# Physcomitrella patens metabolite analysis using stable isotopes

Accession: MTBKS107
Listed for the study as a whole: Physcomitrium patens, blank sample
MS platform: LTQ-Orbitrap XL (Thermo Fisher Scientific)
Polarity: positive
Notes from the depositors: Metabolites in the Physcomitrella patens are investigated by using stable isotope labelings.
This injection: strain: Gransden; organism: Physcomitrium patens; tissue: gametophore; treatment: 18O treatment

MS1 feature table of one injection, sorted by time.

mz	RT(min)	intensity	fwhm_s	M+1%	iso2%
325.106	6.37	1.3e5	14	-	-
1368.488	6.37	1.2e5	9	-	-
325.121	6.37	1.2e5	14	-	-
1351.462	6.37	1.2e5	9	61	35
945.270	6.37	1.0e5	7	-	-
1026.868	6.37	7.7e4	9	-	-
160.097	6.37	7.2e4	9	-	-
885.248	6.37	6.1e4	9	-	-
1171.399	6.37	5.1e4	9	-	-
325.132	6.37	4.8e4	18	-	-
1099.377	6.37	4.4e4	7	-	-
174.076	6.37	4.3e4	9	-	-
784.220	6.37	4.0e4	20	-	-
325.087	6.37	2.9e4	20	-	-
325.140	6.37	2.4e4	18	-	-
1188.913	6.37	2.3e4	9	-	-
325.083	6.37	2.0e4	25	-	-
325.151	6.37	1.9e4	11	-	-
325.156	6.37	1.8e4	11	-	-
280.085	6.41	1.2e5	11	-	-
476.197	6.41	1.1e5	9	-	-
960.352	6.41	1.1e5	9	38	-
360.160	6.41	7.5e4	16	-	-
1005.337	6.41	7.2e4	16	39	-
937.324	6.41	6.0e4	9	-	-
360.139	6.41	5.5e4	22	-	-
343.132	6.41	4.8e4	13	-	-
1287.956	6.41	4.3e4	11	100	-
343.113	6.41	3.9e4	13	-	-
1189.913	6.41	3.6e4	9	-	-
533.155	6.41	3.5e4	9	-	-
362.097	6.41	3.3e4	19	-	-
1125.334	6.41	2.8e4	15	-	-
163.057	6.41	2.7e4	11	-	-
446.187	6.41	2.7e4	14	-	-
723.196	6.44	1.4e5	20	28	-
1035.870	6.44	1.1e5	11	85	-
1125.902	6.44	9.9e4	11	89	-
277.092	6.44	8.9e4	13	-	-
342.139	6.44	8.2e4	18	-	-
271.081	6.44	7.7e4	18	-	-
181.071	6.44	6.4e4	11	-	-
483.157	6.44	5.4e4	9	-	-
883.257	6.44	4.6e4	13	83	-
180.087	6.44	4.6e4	11	-	-
1187.907	6.44	4.5e4	9	159	-
255.098	6.44	4.5e4	9	-	-
360.164	6.44	4.4e4	19	-	-
730.298	6.44	4.4e4	9	-	-
253.071	6.44	3.4e4	11	-	-
1378.990	6.44	3.3e4	9	-	-
360.169	6.44	3.1e4	22	-	-
360.126	6.44	2.9e4	17	-	-
709.198	6.44	2.7e4	19	-	-
360.130	6.44	2.5e4	22	-	-
343.136	6.44	2.4e4	9	-	-
109.028	6.44	2.1e4	11	-	-
685.217	6.44	2.0e4	15	-	-
1206.929	6.48	1.2e5	11	-	-
1198.916	6.48	1.2e5	9	85	-
1215.441	6.48	1.0e5	9	-	-
541.141	6.48	7.5e4	15	36	-
161.092	6.48	7.5e4	20	-	-
1285.951	6.48	7.2e4	11	98	-
365.105	6.48	6.9e4	22	-	-
1215.943	6.48	6.9e4	9	-	-
1065.312	6.48	6.8e4	13	-	-
712.199	6.48	6.7e4	13	55	-
504.193	6.48	6.1e4	11	-	-
935.821	6.48	5.3e4	9	-	-
1054.315	6.48	5.0e4	9	53	-
162.076	6.48	4.3e4	8	-	-
707.221	6.48	4.2e4	17	-	-
1016.848	6.48	4.1e4	9	-	-
1288.453	6.48	3.1e4	9	139	-
386.166	6.48	3.0e4	15	-	-
1025.855	6.48	2.9e4	15	-	-
578.700	6.48	2.2e4	24	-	-
353.156	6.48	1.6e4	19	-	-
188.646	6.48	1.6e4	26	-	-
286.113	6.52	3.3e4	17	-	-
611.203	6.52	3.2e4	11	-	-
197.723	6.52	2.6e4	26	-	-
1044.884	6.52	2.3e4	9	-	-
970.347	6.52	2.3e4	10	-	-
523.167	6.52	2.0e4	11	-	-
696.224	6.55	1.0e5	8	-	-
1038.342	6.55	9.4e4	8	42	-
718.244	6.55	7.4e4	6	-	-
227.106	6.55	4.2e4	11	-	-
329.138	6.55	3.1e4	8	-	-
372.118	6.55	3.0e4	13	-	-
269.087	6.55	2.5e4	8	-	-
628.230	6.55	2.4e4	8	-	-
207.123	6.55	2.2e4	8	-	-
578.611	6.55	1.7e4	22	-	-
578.659	6.55	1.7e4	26	-	-
702.242	6.55	1.6e4	22	-	-
576.136	6.59	1.4e5	11	-	-
234.020	6.59	1.4e5	13	-	-
